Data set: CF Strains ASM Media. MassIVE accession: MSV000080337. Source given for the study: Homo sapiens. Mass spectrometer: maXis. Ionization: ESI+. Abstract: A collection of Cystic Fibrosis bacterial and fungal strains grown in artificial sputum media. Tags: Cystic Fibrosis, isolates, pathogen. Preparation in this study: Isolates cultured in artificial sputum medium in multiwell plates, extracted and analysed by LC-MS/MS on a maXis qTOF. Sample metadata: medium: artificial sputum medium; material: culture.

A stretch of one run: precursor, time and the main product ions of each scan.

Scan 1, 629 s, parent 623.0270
# MZ | rel. int.
109.0641 | 28
135.1164 | 27
138.9325 | 26
184.0710 | 25
200.1160 | 27
228.1002 | 28
235.1308 | 27
245.1073 | 26
248.9753 | 25
264.2679 | 100
294.2066 | 25
310.3205 | 29
331.9485 | 33
351.9659 | 39
415.9735 | 36
464.3489 | 28
475.9900 | 26
477.9955 | 37
478.9913 | 33
540.0012 | 93
573.3790 | 34
609.9613 | 27
619.3495 | 27
619.4154 | 34
620.3756 | 34
620.4374 | 54
621.4226 | 42
623.0305 | 59

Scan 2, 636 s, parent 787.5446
# MZ | rel. int.
81.0753 | 7
164.0116 | 8
184.0716 | 100
186.1243 | 8
189.0702 | 7
200.0407 | 7
209.1100 | 8
219.0948 | 9
261.1696 | 12
277.1116 | 8
407.3152 | 8
456.1496 | 9
468.0071 | 8
475.1687 | 9
491.3499 | 8
557.9055 | 9
559.5312 | 11
617.5156 | 11
618.5108 | 11
643.4664 | 8
675.4091 | 10
690.5576 | 8
705.5527 | 10
728.5224 | 10
731.4951 | 9
783.7513 | 7
785.5129 | 12
787.5417 | 21

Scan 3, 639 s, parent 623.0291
# MZ | rel. int.
96.0872 | 24
104.0011 | 22
177.1290 | 38
179.1054 | 25
198.1503 | 24
246.0552 | 28
248.9699 | 26
262.2599 | 21
264.2678 | 100
265.2735 | 35
275.2024 | 25
311.2643 | 29
351.3095 | 22
413.3351 | 23
475.9850 | 54
477.9947 | 24
511.2572 | 23
540.0038 | 55
541.0156 | 48
556.5870 | 24
558.0203 | 48
582.9338 | 26
619.3607 | 48
619.4111 | 25
619.5249 | 27
620.3753 | 28
621.3757 | 38
623.0312 | 81

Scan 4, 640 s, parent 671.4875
# MZ | rel. int.
87.0413 | 16
88.0476 | 16
109.0997 | 19
147.1155 | 18
205.0992 | 15
260.1638 | 22
268.1969 | 16
277.2186 | 24
279.1537 | 13
282.2813 | 20
284.2885 | 16
302.1859 | 14
333.1992 | 17
334.2103 | 17
339.2826 | 26
340.2939 | 14
381.1660 | 13
389.2272 | 18
390.2409 | 14
391.4806 | 22
533.3716 | 13
592.4024 | 17
618.4908 | 14
653.5245 | 16
668.4526 | 14
668.5605 | 16
669.9284 | 28
671.4910 | 100

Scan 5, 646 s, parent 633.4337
# MZ | rel. int.
105.0742 | 11
162.1369 | 11
177.1290 | 12
191.1479 | 10
260.1876 | 10
264.2746 | 22
265.2713 | 11
275.1266 | 12
276.0473 | 12
277.2102 | 16
330.1330 | 10
352.2529 | 12
409.1845 | 10
477.3293 | 10
519.4387 | 10
519.7151 | 11
521.3065 | 24
522.3035 | 10
523.3267 | 17
533.3442 | 12
541.4545 | 14
543.4870 | 10
605.9933 | 11
630.4773 | 14
631.4803 | 11
631.5416 | 11
631.5830 | 18
633.4324 | 100

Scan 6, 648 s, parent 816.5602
# MZ | rel. int.
117.0917 | 11
166.0893 | 9
184.0721 | 18
184.0935 | 11
184.8873 | 10
228.9276 | 12
261.1682 | 13
265.1072 | 10
283.1222 | 13
285.1209 | 11
285.9707 | 10
293.1705 | 11
294.1753 | 14
355.1805 | 12
362.1646 | 15
369.1314 | 10
381.1784 | 14
401.2724 | 10
425.8358 | 13
427.2605 | 12
576.5209 | 10
601.5100 | 10
605.1476 | 10
702.4147 | 10
760.5040 | 11
795.6509 | 10
814.5396 | 15
816.5593 | 100

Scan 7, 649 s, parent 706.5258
# MZ | rel. int.
80.0939 | 11
117.0895 | 11
184.0726 | 100
185.0790 | 10
197.0968 | 11
207.0999 | 12
262.1408 | 20
264.1368 | 11
265.2558 | 14
306.1337 | 14
314.2842 | 15
482.2756 | 26
493.4232 | 12
551.4264 | 11
563.4552 | 11
563.5007 | 27
564.5033 | 12
574.3840 | 14
580.4456 | 11
591.4802 | 15
594.4042 | 32
595.3970 | 26
596.4077 | 18
641.5089 | 14
646.5917 | 11
675.4507 | 11
703.4523 | 11
706.5271 | 84

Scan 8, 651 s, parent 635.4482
# MZ | rel. int.
163.1558 | 7
170.0498 | 7
173.1537 | 6
179.0706 | 7
180.1416 | 6
243.0984 | 7
257.0098 | 7
264.2712 | 14
265.2768 | 10
268.2977 | 6
278.2277 | 7
282.2797 | 9
282.3210 | 6
283.2651 | 6
339.2883 | 9
376.3223 | 6
433.1760 | 6
511.1172 | 6
521.3052 | 13
522.2993 | 8
523.3207 | 30
524.3221 | 10
542.5505 | 6
619.6230 | 8
633.0952 | 6
633.4335 | 30
633.6004 | 6
635.4472 | 100

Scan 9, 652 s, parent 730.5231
# MZ | rel. int.
65.9971 | 11
116.1063 | 11
117.0937 | 12
131.0306 | 10
142.0217 | 11
157.1203 | 10
158.1247 | 10
175.1739 | 11
177.1209 | 11
184.0738 | 21
195.0064 | 10
237.0759 | 16
237.2271 | 11
242.2935 | 10
252.2362 | 10
261.2531 | 10
273.2108 | 10
292.1618 | 11
313.1855 | 11
411.4054 | 13
556.4555 | 12
587.5886 | 12
589.5184 | 31
617.5184 | 17
710.8312 | 13
727.9778 | 14
728.5026 | 25
730.5244 | 100

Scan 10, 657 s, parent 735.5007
# MZ | rel. int.
164.0070 | 24
167.9799 | 8
185.0736 | 13
193.0838 | 17
219.0801 | 8
239.0902 | 46
240.0941 | 12
255.0902 | 8
257.0990 | 21
258.1107 | 15
343.1235 | 9
413.2240 | 8
563.3633 | 11
597.4890 | 10
599.4905 | 12
615.5123 | 17
619.5073 | 12
623.3772 | 11
669.5687 | 9
675.4648 | 10
676.4814 | 11
695.4674 | 17
731.5391 | 8
732.5203 | 9
733.4071 | 10
733.4818 | 29
733.5477 | 9
735.4990 | 100

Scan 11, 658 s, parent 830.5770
# MZ | rel. int.
87.0442 | 12
97.0366 | 10
99.0857 | 11
101.0584 | 10
110.0757 | 10
136.1123 | 13
148.9797 | 10
175.0687 | 11
206.9197 | 10
233.0815 | 11
265.2590 | 9
283.2607 | 11
297.1316 | 12
302.1745 | 12
317.1521 | 15
335.1760 | 11
388.2310 | 12
417.2320 | 10
528.3289 | 11
636.2408 | 13
714.5780 | 10
718.4783 | 10
732.5493 | 10
771.6168 | 13
773.5137 | 10
815.8444 | 10
828.5615 | 23
830.5717 | 100

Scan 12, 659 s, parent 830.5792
# MZ | rel. int.
87.0449 | 13
117.0896 | 8
184.0746 | 8
200.1254 | 11
208.8949 | 8
208.9466 | 11
209.0357 | 8
215.1643 | 9
219.0658 | 9
260.1815 | 8
261.1732 | 10
293.1724 | 8
295.1220 | 10
306.1777 | 9
306.9868 | 8
319.2163 | 9
334.1711 | 15
399.4786 | 8
403.2220 | 9
407.2316 | 11
408.1226 | 10
443.8418 | 9
552.3003 | 8
673.5002 | 9
773.5408 | 8
828.5505 | 19
828.6467 | 9
830.5751 | 100

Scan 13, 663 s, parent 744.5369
# MZ | rel. int.
81.0717 | 20
109.1018 | 18
155.0700 | 15
159.1362 | 15
163.9975 | 14
194.1163 | 14
194.9980 | 21
213.1159 | 22
220.2024 | 18
228.0828 | 14
269.1027 | 16
296.0925 | 15
308.1448 | 16
308.2971 | 14
334.1721 | 25
341.3031 | 17
440.2549 | 16
482.3233 | 17
578.5214 | 17
589.5561 | 14
603.5295 | 28
605.5489 | 37
606.5530 | 18
617.5081 | 24
630.3998 | 16
675.5018 | 19
742.5159 | 23
744.5400 | 100

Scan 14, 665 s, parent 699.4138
# MZ | rel. int.
87.0487 | 14
95.0824 | 13
103.0342 | 14
104.1024 | 13
117.0971 | 13
131.0919 | 16
157.1239 | 14
184.0745 | 65
211.0576 | 15
243.2163 | 17
260.1617 | 13
264.2754 | 14
296.9345 | 14
309.1702 | 12
312.2953 | 16
378.2878 | 13
447.3066 | 15
459.3263 | 15
473.2723 | 12
534.3126 | 13
570.3173 | 16
631.6107 | 14
632.4703 | 14
641.5084 | 13
643.5227 | 21
697.4950 | 20
697.6357 | 13
699.4097 | 100

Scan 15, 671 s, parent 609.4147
# MZ | rel. int.
87.0432 | 37
94.0752 | 42
99.0896 | 44
107.0476 | 33
109.0997 | 33
147.1124 | 33
157.1289 | 34
215.1493 | 50
235.0918 | 32
277.2137 | 37
278.2102 | 32
279.2268 | 34
295.8976 | 42
314.2628 | 33
319.2050 | 46
338.2764 | 33
345.1331 | 32
350.2184 | 37
351.2512 | 100
352.2548 | 33
423.3078 | 33
463.3099 | 40
565.5818 | 40
565.6510 | 35
589.4874 | 79
590.4839 | 77
606.4245 | 36
607.6087 | 36

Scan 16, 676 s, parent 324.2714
# MZ | rel. int.
86.0042 | 15
99.0166 | 27
100.0160 | 11
112.0282 | 16
113.0277 | 12
128.9480 | 13
146.0632 | 13
152.1360 | 5
162.0485 | 6
165.9586 | 9
179.1029 | 6
190.0311 | 11
196.1075 | 10
234.1817 | 11
238.1683 | 13
250.0880 | 10
282.3316 | 9
324.2741 | 100

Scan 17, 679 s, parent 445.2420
# MZ | rel. int.
160.0704 | 15
184.0661 | 14
208.8916 | 14
219.0388 | 12
227.9087 | 16
283.1501 | 16
296.0789 | 8
300.1460 | 15
307.7215 | 14
309.2053 | 16
341.1959 | 11
342.1262 | 12
370.3386 | 10
379.1274 | 13
396.1276 | 12
399.2345 | 28
401.2438 | 11
404.1878 | 10
407.2027 | 11
407.3331 | 12
414.1314 | 10
418.7111 | 11
425.3471 | 16
442.4362 | 11
443.1277 | 15
443.2947 | 17
443.3487 | 27
445.2384 | 100

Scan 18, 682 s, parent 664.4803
# MZ | rel. int.
83.0869 | 12
107.0826 | 10
111.1209 | 11
179.0654 | 10
207.0677 | 10
219.1712 | 11
225.0728 | 57
247.1007 | 11
248.2488 | 12
263.2553 | 10
283.2939 | 10
301.2076 | 12
316.1968 | 11
348.2495 | 13
467.3492 | 11
489.3067 | 13
504.3584 | 11
523.4681 | 14
551.2952 | 11
601.4406 | 28
602.4578 | 13
603.4481 | 18
608.5007 | 10
609.3289 | 12
642.6948 | 12
661.4606 | 100
662.4684 | 54
664.4807 | 22

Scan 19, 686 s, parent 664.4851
# MZ | rel. int.
125.0835 | 41
160.1410 | 36
179.1002 | 27
181.0823 | 35
182.9650 | 28
195.1344 | 34
211.2024 | 35
225.0760 | 31
227.0923 | 73
258.1940 | 38
262.2620 | 30
264.2670 | 37
264.3101 | 37
275.9715 | 30
283.2776 | 32
287.1618 | 33
320.2007 | 34
490.9671 | 30
551.3328 | 31
575.1230 | 35
601.4464 | 33
603.4602 | 43
661.4645 | 100
661.5170 | 49
661.6534 | 28
662.4684 | 81
662.5137 | 44
664.4844 | 85

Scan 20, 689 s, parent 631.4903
# MZ | rel. int.
95.0844 | 13
105.0702 | 9
161.0680 | 10
177.0179 | 10
208.1454 | 11
261.2083 | 10
268.3046 | 10
277.2155 | 18
278.3176 | 10
289.1762 | 9
295.2246 | 11
297.1370 | 9
313.2666 | 10
317.2072 | 64
318.2258 | 12
319.2265 | 23
322.6560 | 10
357.2812 | 10
374.2357 | 20
376.3229 | 10
498.3057 | 11
543.3572 | 10
571.5529 | 10
572.9462 | 10
617.5079 | 10
629.3754 | 87
629.4724 | 100
631.4859 | 64

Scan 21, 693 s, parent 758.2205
# MZ | rel. int.
146.9749 | 19
149.0413 | 35
150.0494 | 17
160.9064 | 16
167.0527 | 37
175.1580 | 20
184.0720 | 71
185.0896 | 18
200.1249 | 17
209.1587 | 19
225.0435 | 28
239.0971 | 43
281.0509 | 34
299.0653 | 100
300.0599 | 31
301.0633 | 18
341.0149 | 25
343.0073 | 22
356.0775 | 19
359.0260 | 48
360.0241 | 23
415.0295 | 30
417.0317 | 25
429.0917 | 50
430.0844 | 18
503.1059 | 24
504.1062 | 19
756.5240 | 20

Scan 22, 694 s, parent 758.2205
# MZ | rel. int.
149.0441 | 38
167.0527 | 21
184.0719 | 53
221.0846 | 33
222.0852 | 18
225.0412 | 16
239.0948 | 31
264.1815 | 13
281.0500 | 47
282.0532 | 14
299.0608 | 100
300.0674 | 31
301.0604 | 13
341.0175 | 16
349.3370 | 14
355.0674 | 22
356.0726 | 20
359.0266 | 24
415.0345 | 22
416.0372 | 20
429.0843 | 19
429.1203 | 14
430.0862 | 19
503.1060 | 38
506.1154 | 18
743.7113 | 14
755.4560 | 13
756.5460 | 13

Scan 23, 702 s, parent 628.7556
# MZ | rel. int.
84.0883 | 31
115.0803 | 32
117.0923 | 40
186.1227 | 32
235.2105 | 29
245.2324 | 33
257.1946 | 39
260.1776 | 26
284.3018 | 26
294.2174 | 26
313.2730 | 53
313.3118 | 33
337.2773 | 33
340.2937 | 32
441.3230 | 31
445.2656 | 30
492.2752 | 29
530.3753 | 41
543.0460 | 29
559.7893 | 32
581.1777 | 30
586.4406 | 100
587.4409 | 44
590.9177 | 30
625.4160 | 33
625.9224 | 27
626.3161 | 33
627.0327 | 28

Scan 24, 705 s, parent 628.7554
# MZ | rel. int.
99.0848 | 28
128.1166 | 26
152.0383 | 25
175.1429 | 22
186.1238 | 24
215.1500 | 25
227.8825 | 22
233.1946 | 27
255.1658 | 21
257.2244 | 20
297.2424 | 25
319.2276 | 39
319.2843 | 27
323.3071 | 21
337.2741 | 24
349.2420 | 23
375.2513 | 29
387.2340 | 22
474.3516 | 21
530.3765 | 73
579.1309 | 22
586.4362 | 100
587.4417 | 42
591.5079 | 23
610.5173 | 27
625.3640 | 21
625.4186 | 21
625.5383 | 24

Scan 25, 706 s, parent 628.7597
# MZ | rel. int.
90.9760 | 32
131.0764 | 37
175.1389 | 32
200.1181 | 42
202.9984 | 32
233.1760 | 37
261.2279 | 34
273.1785 | 40
291.2118 | 33
323.2816 | 36
339.2956 | 56
340.7312 | 40
349.2378 | 39
356.2754 | 43
367.0720 | 47
371.2389 | 32
373.0758 | 39
377.2688 | 32
409.2600 | 35
433.4048 | 31
487.3185 | 33
523.3702 | 35
530.3814 | 63
586.4410 | 100
587.4447 | 80
591.4998 | 32
592.5223 | 35
625.9299 | 37

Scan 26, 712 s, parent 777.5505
# MZ | rel. int.
203.1273 | 16
221.0885 | 13
222.0768 | 14
257.1154 | 17
267.0894 | 13
285.0956 | 18
330.8160 | 17
344.3952 | 17
391.2708 | 13
394.8708 | 13
398.2355 | 13
413.2140 | 13
417.2403 | 13
460.9216 | 14
535.2971 | 13
538.3460 | 15
592.4175 | 16
599.4928 | 13
637.4902 | 13
662.6481 | 14
665.4296 | 14
666.4366 | 14
773.3520 | 13
773.6108 | 32
774.5156 | 13
775.5298 | 79
775.6341 | 21
777.5514 | 100

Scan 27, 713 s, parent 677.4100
# MZ | rel. int.
83.0870 | 15
123.1214 | 11
135.0892 | 13
193.1732 | 11
203.1228 | 14
214.1243 | 15
241.1069 | 12
242.2813 | 10
255.2064 | 14
264.2642 | 15
292.3128 | 11
293.3204 | 17
333.1848 | 10
383.3818 | 13
407.3074 | 14
503.8724 | 13
519.5611 | 10
546.4756 | 12
563.3515 | 11
568.5060 | 11
609.3451 | 12
615.4893 | 11
636.4467 | 15
674.3303 | 11
675.4658 | 15
675.5136 | 21
675.5492 | 20
677.4095 | 100

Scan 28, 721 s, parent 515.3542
# MZ | rel. int.
124.0848 | 10
138.0462 | 10
140.9740 | 11
177.0097 | 8
212.2432 | 12
256.2633 | 11
258.0880 | 9
261.1725 | 8
283.2679 | 9
288.1693 | 11
288.2031 | 9
309.0967 | 8
311.2884 | 8
354.1576 | 13
383.7939 | 8
414.9810 | 10
449.1920 | 12
452.9875 | 9
453.1821 | 8
454.7789 | 9
469.3155 | 12
471.3195 | 9
473.2680 | 10
512.4869 | 19
513.4118 | 12
513.4749 | 10
513.5199 | 10
515.3539 | 100

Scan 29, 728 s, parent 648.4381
# MZ | rel. int.
94.0751 | 13
99.0786 | 17
115.0738 | 15
117.0890 | 16
118.0959 | 15
123.1145 | 13
186.1185 | 13
233.1828 | 15
244.1633 | 15
263.2549 | 12
264.2693 | 100
265.2646 | 25
282.2759 | 35
283.2845 | 20
291.2311 | 12
302.7029 | 17
313.2130 | 13
342.2140 | 15
403.2485 | 15
424.2402 | 15
439.2996 | 14
524.4011 | 14
632.6359 | 22
645.6061 | 14
646.4976 | 19
646.6312 | 20
646.6992 | 12
648.4420 | 13

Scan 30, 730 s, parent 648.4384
# MZ | rel. int.
109.0995 | 14
117.0954 | 33
123.1166 | 13
139.9044 | 15
186.1212 | 29
202.8730 | 13
222.1207 | 21
262.2492 | 21
264.2677 | 100
264.3096 | 14
265.2719 | 16
282.2803 | 39
291.2242 | 19
316.2066 | 17
317.1125 | 15
351.7485 | 17
389.2491 | 14
454.5326 | 14
492.4114 | 16
577.4691 | 18
628.6010 | 18
630.6196 | 21
632.6284 | 20
632.6844 | 14
633.6229 | 15
645.4028 | 15
646.8075 | 15
648.4358 | 36
